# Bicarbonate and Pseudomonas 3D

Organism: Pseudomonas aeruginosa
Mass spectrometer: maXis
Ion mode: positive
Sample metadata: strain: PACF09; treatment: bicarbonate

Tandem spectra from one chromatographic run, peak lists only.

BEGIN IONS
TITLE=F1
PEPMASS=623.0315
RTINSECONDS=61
477.9901 100
540.0142 71
623.0280 54
113.0332 46
558.0201 42
415.9820 40
268.9922 38
413.9830 37
434.3235 37
456.0131 37
218.8972 35
227.9258 35
285.9564 35
373.9846 34
123.9928 33
170.9834 32
291.9369 32
487.2013 31
521.7523 31
366.0013 29
540.9361 28
602.0132 28
306.0626 27
566.7472 27
307.9328 26
329.9424 26
355.0450 26
268.9107 26
END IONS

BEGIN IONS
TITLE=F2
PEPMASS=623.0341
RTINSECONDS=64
623.0375 100
558.0094 66
540.0063 52
521.7709 43
541.0059 43
422.7163 41
152.0475 38
413.9770 38
488.6946 38
435.9825 37
345.7804 36
185.9491 35
494.0040 35
433.9387 33
538.0279 33
415.9691 32
486.8639 32
529.7241 32
428.9141 32
454.1604 32
492.9089 31
523.1202 31
243.9223 30
348.8662 30
471.2240 30
556.8772 30
334.9297 27
394.9795 27
END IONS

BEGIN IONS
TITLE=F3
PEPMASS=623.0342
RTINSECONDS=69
539.9990 100
475.9911 52
610.8053 42
319.8964 39
623.0342 36
353.9714 35
541.0170 34
339.9138 31
366.8351 31
537.2308 31
591.7141 30
415.9596 29
530.1224 28
406.7357 27
372.9518 27
477.9859 27
357.8715 26
418.9751 24
336.8752 24
393.9677 24
416.9413 24
434.9582 24
468.7206 23
391.9713 23
568.8463 22
413.9715 21
455.9795 21
553.8046 21
END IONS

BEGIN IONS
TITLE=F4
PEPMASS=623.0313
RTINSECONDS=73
623.0276 100
558.0085 62
540.0092 45
354.1356 44
490.7574 40
523.1426 39
568.1726 39
288.9119 38
370.9541 38
479.1096 36
331.9546 34
411.9876 34
374.0117 33
618.8681 32
123.9973 30
174.9465 30
207.0455 30
341.2377 30
251.9659 30
420.7199 30
133.0963 28
267.9403 28
486.7408 28
125.9863 27
486.2542 27
456.0004 27
504.7174 27
349.9622 26
END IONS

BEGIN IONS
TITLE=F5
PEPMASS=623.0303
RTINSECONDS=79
539.9949 100
331.9466 86
539.1036 86
352.9516 85
558.0135 84
523.8397 80
455.9896 73
351.9738 72
338.9182 71
247.9283 67
481.1448 66
416.9661 63
477.9861 63
538.0795 63
256.9223 59
270.0012 59
251.0775 57
443.9760 57
538.7252 57
475.9819 56
167.0584 54
291.9207 54
489.1437 54
311.0108 53
393.9893 53
292.9336 52
510.7742 52
483.2181 49
END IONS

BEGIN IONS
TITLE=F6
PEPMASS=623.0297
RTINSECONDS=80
540.0024 100
623.0346 58
477.9944 51
393.9874 42
565.0505 40
358.9629 38
479.4715 37
290.0046 35
148.9677 33
291.0855 32
289.9366 29
137.0561 28
545.9135 28
478.9841 28
310.9264 27
602.5361 27
471.2028 26
336.8534 25
324.8322 25
414.9954 25
558.0415 25
559.0092 24
475.9932 23
333.1642 22
409.6594 22
496.0033 22
288.9900 22
447.7614 22
END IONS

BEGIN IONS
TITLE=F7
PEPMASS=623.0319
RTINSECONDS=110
540.0099 100
304.8960 57
385.2437 57
161.0627 54
396.9597 54
329.1566 52
541.0021 50
379.2550 49
477.9800 49
322.9187 47
558.0126 47
135.0761 46
480.0336 44
415.9763 43
602.1221 43
274.9326 43
474.9040 43
457.4373 41
348.0691 39
559.9925 39
230.0229 39
510.3206 39
559.0145 39
289.9470 38
316.9492 38
468.7900 38
484.7005 38
248.9774 37
END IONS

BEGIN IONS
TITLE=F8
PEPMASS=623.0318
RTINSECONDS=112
540.0106 100
558.0107 80
477.9870 63
162.0631 60
373.9700 59
221.2300 58
354.3831 58
466.5201 58
531.1438 52
231.0398 51
523.8894 49
247.2525 48
310.9335 48
390.0220 48
333.9376 47
329.1601 46
415.9517 46
544.2106 46
530.1731 45
374.0238 44
403.0362 44
245.9322 43
418.9774 43
546.1878 43
331.9718 42
395.9761 42
168.0025 41
353.9535 41
END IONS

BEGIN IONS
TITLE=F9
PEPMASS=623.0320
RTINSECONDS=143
540.0089 100
455.9778 85
623.0353 81
413.9613 53
411.9965 51
460.8318 51
373.9586 50
475.1768 49
333.9596 47
289.9366 47
309.9600 45
348.0542 45
354.9410 45
331.1611 42
351.9775 42
478.9627 41
557.9942 41
371.9548 40
477.9975 39
491.1548 37
538.0103 37
457.9713 34
292.9574 32
236.9294 31
393.9615 31
600.5816 31
416.9376 30
471.0780 30
END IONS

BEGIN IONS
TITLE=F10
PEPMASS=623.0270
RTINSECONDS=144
623.0327 100
540.0001 59
374.1620 58
433.9845 56
290.9193 52
458.4109 51
455.9817 47
597.4723 46
125.9953 45
265.9433 45
434.8462 45
559.0139 45
98.0693 44
393.9766 44
487.8691 42
142.0079 41
331.2151 41
352.9698 41
329.9452 40
537.3690 40
351.9642 39
443.5107 36
113.0206 35
503.9234 35
541.0081 35
371.9621 34
520.0018 34
331.9535 33
END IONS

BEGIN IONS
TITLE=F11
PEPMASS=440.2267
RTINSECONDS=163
233.0698 100
121.1039 17
217.0692 16
400.7965 16
344.0825 15
314.2158 15
372.1424 15
215.0006 14
270.1610 14
405.1138 14
141.1045 13
189.0873 13
209.9793 13
366.1541 13
60.9721 13
380.0797 13
212.1017 13
127.0843 12
247.0025 12
425.2010 12
152.0550 12
206.2600 12
218.0690 12
325.0544 12
336.0623 12
345.1969 12
201.8814 12
234.0638 12
END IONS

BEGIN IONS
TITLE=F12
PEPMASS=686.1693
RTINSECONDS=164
476.0896 100
477.0944 35
86.0322 17
461.1900 17
561.1968 17
461.0656 16
463.2328 14
478.0884 14
507.1235 14
485.0021 13
510.2707 13
96.0484 13
318.9196 13
263.0823 12
436.0700 12
364.8430 11
471.0518 11
226.9010 11
237.9155 10
446.0386 10
286.9661 10
422.1488 10
434.1088 10
474.0866 10
475.1115 9
341.1391 9
474.2843 8
485.7597 8
END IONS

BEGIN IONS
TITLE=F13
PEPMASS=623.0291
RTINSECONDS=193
623.0367 100
355.1956 54
497.4345 53
499.7736 44
542.8391 42
495.2734 41
383.9377 39
267.1930 38
260.9588 36
339.1157 36
520.1836 36
602.1121 35
335.1993 34
351.9849 34
389.1667 34
485.3482 34
552.2812 34
345.9472 33
597.3707 33
295.1764 32
301.1347 32
434.0469 32
492.0626 32
389.2060 31
476.0004 31
129.0979 30
343.1136 30
435.0787 30
END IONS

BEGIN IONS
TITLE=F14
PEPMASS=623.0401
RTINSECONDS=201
539.9940 100
155.0782 78
359.9503 69
353.9603 67
623.0331 62
476.0076 61
110.1045 60
536.0429 58
606.2746 58
558.0109 57
478.9928 53
418.0908 52
415.9805 49
541.7324 49
200.1735 48
276.9466 48
127.0865 47
156.0890 47
167.9921 47
383.2523 47
493.5582 47
269.1035 46
596.3228 46
426.1442 45
411.9801 44
464.8684 43
539.2012 42
468.7164 42
END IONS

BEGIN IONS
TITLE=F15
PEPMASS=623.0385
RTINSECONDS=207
539.9976 100
623.0343 98
155.0822 96
356.9094 85
354.2219 80
428.4244 80
245.0475 78
326.2667 78
517.3127 76
480.1592 74
300.0351 72
379.3242 71
478.9752 71
312.1753 70
212.9042 67
110.0764 65
293.0012 65
429.9810 62
485.0762 62
514.7435 62
595.7922 62
250.9165 61
415.9761 61
294.8176 60
352.9399 60
432.1642 59
225.0960 57
512.2255 57
END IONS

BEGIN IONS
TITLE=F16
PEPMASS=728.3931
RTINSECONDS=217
371.1908 100
728.3920 28
245.1249 18
274.1361 17
126.0523 15
653.8402 14
275.1334 14
395.6832 14
174.1299 14
372.2009 14
332.9646 13
340.2010 13
274.2142 13
87.0993 12
373.1821 12
211.1444 12
212.1508 12
383.2405 12
105.0678 11
217.1335 11
264.1342 11
482.9815 11
353.1715 11
342.1716 11
569.3061 11
243.1190 11
554.7966 11
639.7111 11
END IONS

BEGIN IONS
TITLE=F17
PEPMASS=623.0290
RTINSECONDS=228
623.0249 100
540.0003 96
477.9900 93
287.9029 86
377.1902 85
597.2827 80
283.0365 78
240.9203 76
289.0001 72
271.9412 71
526.2849 71
454.8258 69
106.0481 68
475.9920 67
182.9983 65
318.1992 64
350.0220 63
286.1248 62
231.1182 61
305.9586 61
387.2003 61
412.9084 61
464.0029 61
212.9100 59
518.2943 59
540.9977 59
467.1339 57
309.9561 56
END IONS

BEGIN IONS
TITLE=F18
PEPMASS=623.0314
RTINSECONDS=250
477.9929 100
490.7619 100
243.8632 80
292.1341 80
284.9960 79
485.2686 78
302.9583 76
326.8915 75
488.7999 75
288.1186 74
623.0230 73
158.9653 72
343.1794 71
120.0843 69
337.1158 68
433.6902 68
170.9445 67
311.1715 64
427.0511 64
267.9469 62
373.0168 62
400.9035 62
415.9850 62
512.1937 62
558.0269 62
479.0402 60
482.9069 59
406.2464 58
END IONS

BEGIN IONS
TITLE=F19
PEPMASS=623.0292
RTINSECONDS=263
540.0021 100
558.0253 64
530.1324 54
542.0386 48
393.9776 47
407.8275 46
415.0162 45
245.9449 42
382.9183 42
541.0023 41
338.0589 40
286.1455 40
288.9296 40
349.0378 40
251.1532 39
381.7755 39
450.9223 37
354.8476 36
367.1823 36
513.8474 36
415.9562 36
434.8801 36
455.9847 36
353.0750 34
363.1975 34
429.9489 34
446.9759 33
291.1164 33
END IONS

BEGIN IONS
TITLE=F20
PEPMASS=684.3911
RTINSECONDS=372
270.1836 100
272.2005 46
271.1878 27
437.1939 23
527.9007 9
273.2067 8
98.9789 6
283.1804 6
126.9768 6
270.2427 6
342.1826 6
107.8922 6
241.2322 6
427.7913 5
529.1208 5
355.0981 5
278.0493 5
504.4056 5
269.2079 5
189.8073 4
607.1951 4
206.8399 4
587.8138 4
633.8177 4
354.2745 4
272.2459 4
151.1152 4
438.1935 4
END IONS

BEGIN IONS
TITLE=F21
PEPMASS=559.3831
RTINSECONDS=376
272.2001 100
288.1968 87
289.2015 49
273.2016 29
250.7342 20
161.0139 17
410.1789 17
154.9389 16
437.0879 16
367.1363 16
351.1054 16
270.1780 15
244.8611 15
349.0524 15
555.1392 15
228.1665 14
264.1023 14
234.9509 14
290.1997 14
271.1914 14
283.1940 14
227.0959 13
293.0969 13
361.1659 13
517.1642 13
325.1407 13
397.1321 13
233.1567 13
END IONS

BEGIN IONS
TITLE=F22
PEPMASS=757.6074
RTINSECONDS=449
390.2986 100
184.0727 49
391.3012 30
392.2979 13
393.2593 9
388.3047 8
393.2242 7
265.0885 6
391.2453 6
450.3593 6
147.1128 5
381.7870 5
328.7565 5
547.3129 5
389.2286 5
445.2211 5
267.8498 4
356.9437 4
483.2661 4
544.2990 4
390.3618 4
477.2677 4
483.0870 4
341.3083 4
391.9914 4
394.2576 4
395.2364 4
393.3169 4
END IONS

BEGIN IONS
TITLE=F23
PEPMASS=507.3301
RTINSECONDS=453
507.3282 100
153.1271 45
135.1163 36
87.0418 17
116.0949 16
184.0755 16
229.1101 15
197.1393 15
172.1500 14
177.0854 14
191.7731 14
301.1483 14
239.1557 13
271.0700 13
95.0884 13
367.2388 13
487.7287 13
112.1159 12
228.1423 12
251.2410 12
102.0619 12
208.0624 12
154.1258 12
209.8007 12
292.1071 12
96.0873 11
155.1293 11
307.1942 11
END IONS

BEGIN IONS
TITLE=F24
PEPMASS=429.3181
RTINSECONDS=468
429.3199 100
324.3250 74
325.3187 15
326.3373 15
116.9920 14
393.2359 14
133.0691 13
427.3435 12
185.0668 12
169.0502 12
100.0796 12
359.2192 11
153.0617 11
167.9330 10
374.2277 10
199.2045 10
211.1447 10
410.3197 10
96.0776 10
253.1731 10
149.1376 9
189.0796 9
146.0779 9
253.1383 9
341.9511 9
411.2544 9
189.0304 9
248.7363 9
END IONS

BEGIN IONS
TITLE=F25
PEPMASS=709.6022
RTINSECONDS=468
366.2936 100
184.0741 50
367.3105 34
412.3032 21
367.3686 20
282.0211 20
383.2564 19
162.0505 19
363.2465 19
310.9967 18
321.2431 18
362.2697 18
140.1405 17
283.8466 17
226.0875 17
185.0843 16
455.1994 16
363.2816 16
412.9815 16
707.4943 16
591.1345 15
301.6834 15
359.2079 15
410.2110 15
368.2378 15
427.2285 15
413.2764 15
485.1337 15
END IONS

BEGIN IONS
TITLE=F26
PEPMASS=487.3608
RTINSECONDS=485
487.3586 100
440.2310 17
457.3649 17
130.0709 15
325.2064 15
150.9345 14
190.1444 14
265.1953 14
253.0024 14
372.1656 14
189.0113 13
343.2242 13
363.2352 13
199.0643 13
371.1808 13
396.3126 12
301.8838 12
426.1568 12
485.3527 12
261.1227 12
279.1941 12
260.1439 11
485.2519 11
249.1410 11
311.9579 11
222.1298 10
425.2422 10
227.1078 10
END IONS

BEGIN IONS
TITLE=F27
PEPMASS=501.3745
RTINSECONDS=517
501.3738 100
283.2708 17
168.0953 11
252.1209 10
270.3180 10
228.9417 9
353.2913 9
205.1197 9
223.1441 9
223.1708 9
253.0466 9
231.9562 9
319.2605 8
291.1881 8
316.1709 8
317.3029 8
406.2830 8
147.0380 8
345.2081 8
371.2189 7
457.2542 7
484.1971 7
173.0092 7
318.2597 7
325.2409 7
184.0729 7
321.2419 7
307.9718 7
END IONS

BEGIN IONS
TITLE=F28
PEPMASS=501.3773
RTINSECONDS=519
501.3739 100
132.0963 12
231.0973 10
135.0784 10
174.0724 10
191.1104 10
499.0584 9
143.0640 8
442.3354 8
109.0620 8
118.0867 8
134.0983 8
343.2204 8
499.2938 8
211.0811 8
254.2464 8
155.1443 8
307.2676 7
272.9716 7
271.9742 7
222.0202 7
409.8004 7
149.1182 7
152.0526 7
424.3572 7
130.1593 7
98.9790 6
184.0730 6
END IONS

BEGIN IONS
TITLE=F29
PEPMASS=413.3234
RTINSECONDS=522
413.3205 100
161.1510 15
264.2693 15
389.7762 15
124.9979 14
133.1081 14
212.1945 14
95.0836 13
249.2289 12
151.1105 12
369.3067 12
179.0645 12
260.0894 11
289.2506 11
331.1902 11
354.2037 11
175.1441 10
186.9972 10
265.2633 10
398.3453 10
164.9276 10
263.1664 10
269.1657 10
118.1062 9
287.2358 9
116.9877 9
135.9879 9
243.1751 9
END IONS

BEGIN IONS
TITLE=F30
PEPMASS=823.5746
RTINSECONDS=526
184.0726 100
823.5656 82
185.0791 21
525.1598 20
501.1478 19
635.5833 18
380.2543 17
133.0828 17
408.2769 17
646.6484 16
290.0929 16
560.5052 15
585.5128 15
811.3702 15
224.9561 15
523.2983 15
553.2623 15
405.2821 14
284.0007 14
578.5374 14
371.1578 14
447.2782 14
363.2693 13
483.0563 13
457.3394 13
766.6731 13
565.5756 13
132.0689 12
END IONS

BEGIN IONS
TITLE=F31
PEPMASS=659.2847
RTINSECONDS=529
659.2859 100
464.3925 14
502.4945 12
644.5666 11
153.0910 11
490.4318 11
582.2305 11
319.2672 11
247.2460 11
291.2274 10
347.2197 10
359.7200 10
377.3136 10
319.2211 10
393.0917 10
303.0587 9
209.1101 9
280.2609 9
265.2758 9
322.2327 9
366.2032 9
177.1224 9
243.1034 9
385.2860 9
345.0415 9
381.2777 9
471.3837 9
218.1011 9
END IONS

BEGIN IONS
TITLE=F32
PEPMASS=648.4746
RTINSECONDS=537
648.4772 100
264.2630 56
333.2783 31
248.1161 25
362.2775 25
349.2457 23
365.1358 23
463.3530 21
363.1898 21
610.0301 20
507.6927 19
324.1701 18
645.2997 18
377.2487 18
265.2649 17
293.1650 17
593.1663 17
645.4260 17
270.0698 17
280.2780 17
351.3104 17
252.2648 17
256.0850 17
379.3712 17
495.5568 17
266.2646 16
294.1767 16
350.2829 16
END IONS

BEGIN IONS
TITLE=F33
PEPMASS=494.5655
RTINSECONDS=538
494.5674 100
242.2830 5
285.1980 3
390.0380 3
434.4023 3
131.0908 3
171.8087 3
225.0725 3
371.3035 3
195.1380 3
184.8911 3
371.1541 3
270.3220 3
300.2835 3
184.0704 3
135.0761 3
205.1711 3
253.0910 3
420.4071 3
492.3046 3
420.9126 3
436.3777 3
466.4088 3
270.9525 2
422.3575 2
165.1575 2
309.2921 2
491.3618 2
END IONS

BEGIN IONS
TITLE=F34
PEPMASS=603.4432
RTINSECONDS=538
603.4438 100
293.2059 15
319.2621 14
333.1973 13
321.6555 12
343.2058 11
434.2750 11
295.1560 11
165.1115 11
397.3779 10
248.1224 10
343.2574 10
93.0699 9
250.1901 9
308.1709 9
321.2469 9
173.0826 9
208.0139 9
299.2166 8
307.2678 8
179.1070 8
307.2245 8
116.0500 8
600.5964 8
253.0847 8
601.4395 8
601.6881 8
349.2345 8
END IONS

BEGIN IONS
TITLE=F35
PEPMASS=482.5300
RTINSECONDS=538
482.5331 100
282.3071 23
283.3116 20
258.2718 19
254.2957 18
389.0415 17
480.5491 17
228.9479 16
397.2709 15
403.3598 14
255.2904 14
199.0588 13
101.0684 13
439.3475 13
88.0481 13
256.2632 12
289.1526 12
480.3247 12
177.1042 12
226.2460 12
324.3276 12
463.4600 12
310.3102 11
325.3738 11
151.0811 11
287.9573 11
338.2159 11
352.4029 11
END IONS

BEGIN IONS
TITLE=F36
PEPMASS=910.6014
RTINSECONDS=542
577.5180 100
910.6019 44
162.0760 40
575.5065 33
578.5265 31
283.0161 22
579.5217 20
283.9937 19
337.2663 18
311.2560 18
454.8861 17
740.5227 16
268.9996 16
576.5026 15
277.2150 15
133.0852 15
314.2691 15
577.6422 14
672.3808 14
313.2699 13
208.0025 13
450.2810 13
572.5322 13
721.4639 13
267.9996 12
590.5166 12
184.0786 12
496.2387 12
END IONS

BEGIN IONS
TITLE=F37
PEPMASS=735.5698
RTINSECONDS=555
184.0736 100
185.0763 21
735.5723 11
732.5677 6
590.5202 6
596.3856 5
617.5307 5
412.3925 5
385.2675 4
591.5568 4
264.2673 4
124.9982 4
159.1337 4
184.1152 4
387.3225 4
472.2657 4
109.1037 4
286.1658 4
305.1983 4
405.2946 4
351.2548 4
591.5265 4
223.1177 4
336.2633 4
140.0701 4
146.9755 4
56.9719 4
120.9707 4
END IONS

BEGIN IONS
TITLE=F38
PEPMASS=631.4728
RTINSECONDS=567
631.4723 100
117.0886 18
391.3122 15
240.9451 14
401.1387 14
476.1735 14
488.3170 14
136.1060 13
261.1622 13
353.1902 13
178.1133 12
268.0122 12
331.2621 12
224.1100 12
293.1953 12
338.3069 12
629.5554 12
163.0997 11
477.2151 11
565.7122 11
345.1414 11
447.0508 11
121.0951 11
265.1335 11
335.2974 11
321.1982 11
443.3474 11
465.2370 11
END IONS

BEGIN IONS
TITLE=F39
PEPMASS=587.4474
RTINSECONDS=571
587.4468 100
260.1650 17
570.8726 15
185.1803 13
227.1347 13
227.2096 13
88.0592 12
585.4182 11
301.2691 11
410.2148 11
247.1618 11
252.1556 11
264.2701 11
306.2440 11
124.0838 10
135.0852 10
205.1909 10
305.2464 10
315.1220 10
305.2117 10
347.2882 10
399.2579 9
362.3528 9
392.3178 9
251.1214 9
179.1893 9
407.3815 9
313.1526 9
END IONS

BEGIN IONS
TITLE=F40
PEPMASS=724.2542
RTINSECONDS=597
683.2326 100
685.2302 57
684.2366 36
580.5230 31
184.0705 30
666.4862 26
686.2321 22
101.0722 19
579.5254 19
543.4965 15
542.4808 15
721.5342 12
578.5137 11
669.2148 11
720.4757 10
668.1907 9
683.3782 9
146.9839 9
721.3839 9
98.9859 8
186.1304 8
667.4857 8
458.2268 8
666.7819 8
67.9468 7
607.4041 7
110.1085 7
125.0686 7
END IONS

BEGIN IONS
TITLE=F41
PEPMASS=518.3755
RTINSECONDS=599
361.1945 100
417.2535 41
305.1297 41
418.2633 24
362.1960 23
473.3166 21
515.3350 12
306.1467 11
254.1197 10
419.2543 10
515.3827 10
163.0719 9
117.0973 8
365.2876 8
418.3024 8
474.3256 8
282.1713 8
241.0502 8
198.1119 8
184.1323 8
305.1771 8
138.8212 7
256.2567 7
121.0995 7
363.2040 7
395.3278 7
135.0738 7
193.1216 7
END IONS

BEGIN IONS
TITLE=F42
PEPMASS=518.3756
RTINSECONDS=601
361.1931 100
95.0807 44
515.4926 35
490.4367 34
130.1569 29
288.2100 29
292.1140 28
327.9206 28
124.0829 27
263.0952 27
365.1696 26
123.1181 26
230.1674 26
306.1361 26
321.2418 26
137.0887 26
196.0134 26
299.1270 26
417.2479 26
427.2776 26
164.1167 25
347.1645 25
119.0845 24
165.1726 24
416.3490 24
122.0705 23
378.3803 23
140.0887 23
END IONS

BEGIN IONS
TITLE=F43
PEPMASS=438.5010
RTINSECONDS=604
438.5023 100
201.1693 11
123.1200 11
191.1044 11
267.1728 11
61.9648 10
135.0827 10
117.0777 10
213.0867 10
169.1635 10
196.1801 10
95.0824 9
135.1149 9
121.0861 9
195.0624 9
425.3559 9
436.3872 9
237.1185 9
137.1443 9
324.2587 9
322.2680 8
357.2131 8
349.3524 8
197.1362 8
279.2166 8
270.2422 8
391.2469 8
320.2337 7
END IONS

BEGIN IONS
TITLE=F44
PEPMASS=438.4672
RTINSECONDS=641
438.4651 100
229.1560 16
401.3829 16
125.0910 15
102.0903 14
134.0986 14
267.2359 14
213.0587 14
171.1141 14
296.3223 14
375.4101 13
214.2149 13
242.2479 13
221.1893 13
301.2183 13
309.1668 13
205.1943 12
321.1537 12
302.3647 12
169.1540 12
311.2815 12
125.1382 12
229.2854 12
355.1666 12
391.1702 12
397.4857 12
109.1038 11
237.0555 11
END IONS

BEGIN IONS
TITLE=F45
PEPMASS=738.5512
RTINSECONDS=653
738.5514 100
164.0080 23
184.0726 12
339.1346 9
178.1270 9
577.5250 8
317.1267 7
721.5341 7
597.4639 7
735.5087 7
255.2273 7
187.1416 6
484.3163 6
473.3423 6
598.4607 6
434.3046 6
513.1498 6
260.1594 6
372.1894 6
494.1735 6
500.3036 6
594.0729 6
601.5258 6
620.7609 6
736.9988 6
437.0139 6
120.9732 6
165.0479 6
END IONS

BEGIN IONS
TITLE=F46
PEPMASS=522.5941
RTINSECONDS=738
522.5937 100
270.3183 7
250.2588 5
268.2928 4
264.2648 3
167.0577 3
98.9845 3
130.0590 3
137.1372 3
231.1781 3
372.2371 3
268.1676 3
83.0855 3
189.1664 3
482.5435 3
148.9842 3
269.3245 3
329.1301 3
341.9683 3
135.0987 3
200.1842 3
371.2407 3
381.3351 3
184.0723 3
242.2111 3
264.2919 3
269.2657 3
251.2574 3
END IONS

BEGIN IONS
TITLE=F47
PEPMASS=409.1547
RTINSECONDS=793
268.0629 100
270.0630 55
228.0232 23
269.0612 21
210.0028 16
227.0367 13
198.9892 13
309.0858 12
310.0730 12
147.1180 12
245.0432 11
161.1363 11
231.0124 11
163.0939 11
225.1328 11
206.0223 10
199.1743 10
264.2657 10
124.0865 10
241.2084 10
262.2071 9
406.7333 9
146.9758 9
224.0247 9
268.1109 9
272.0964 9
363.1606 9
104.1310 9
END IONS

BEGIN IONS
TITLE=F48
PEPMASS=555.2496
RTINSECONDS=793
268.0640 100
309.0891 71
270.0583 61
311.0890 35
310.0999 25
229.0238 19
158.9761 17
269.0657 17
214.0087 16
230.0175 16
347.1584 16
381.3960 15
184.0736 15
310.1255 14
228.0081 14
90.9746 13
147.0023 13
328.0694 13
269.0948 13
374.1828 13
148.9828 13
265.0569 13
325.1417 13
245.0434 12
289.0757 12
374.8483 12
265.2576 12
277.9078 12
END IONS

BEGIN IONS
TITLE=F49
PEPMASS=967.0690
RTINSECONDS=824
922.0052 100
923.0046 35
884.5153 12
408.1880 11
927.1076 11
927.8522 11
809.0663 11
749.5581 10
814.9401 10
924.0194 10
356.7741 10
830.2072 10
254.9217 10
149.9347 9
107.9231 9
183.9892 9
260.8846 9
927.3376 8
264.8931 8
133.0643 8
143.9974 7
230.8916 7
231.8954 7
278.8916 7
671.6373 7
912.9390 7
922.2901 7
470.7797 7
END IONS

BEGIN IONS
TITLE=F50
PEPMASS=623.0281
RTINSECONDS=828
477.9846 100
623.0334 86
540.0035 53
566.3179 47
454.7797 46
461.2329 42
534.4153 42
499.3649 41
238.9254 41
147.0187 40
529.7111 40
248.9119 39
558.1029 37
473.7739 36
204.9775 35
214.9075 35
576.9730 35
331.9501 34
561.0652 34
368.9094 33
538.0102 32
385.3217 32
432.7434 32
444.7552 32
465.5676 32
520.0068 32
574.8455 32
227.9263 30
END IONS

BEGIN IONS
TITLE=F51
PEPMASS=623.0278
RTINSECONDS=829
540.0065 100
623.0291 89
459.7610 83
523.1660 79
573.5733 73
464.9326 72
441.5370 71
447.2862 70
323.2149 69
253.9263 67
601.4680 67
381.8410 65
290.8854 63
292.9401 62
331.9716 62
478.6970 62
477.9912 61
490.2693 61
147.9722 60
393.9603 60
537.7516 59
561.9127 59
387.7169 58
315.1290 57
253.9579 54
245.0102 53
171.9545 52
395.9838 50
END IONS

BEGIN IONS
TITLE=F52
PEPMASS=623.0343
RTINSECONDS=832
623.0359 100
457.7556 51
516.2870 39
547.2611 39
352.9474 38
494.1102 36
427.0062 35
456.7185 34
124.9844 32
405.8582 32
467.1382 32
468.8927 32
482.0122 32
99.9344 31
289.9368 31
388.8802 31
568.7466 31
501.7081 30
554.7968 30
227.1376 30
457.0074 29
477.9788 29
603.2925 29
146.9270 28
454.7750 28
538.7338 28
607.3566 28
469.0003 27
END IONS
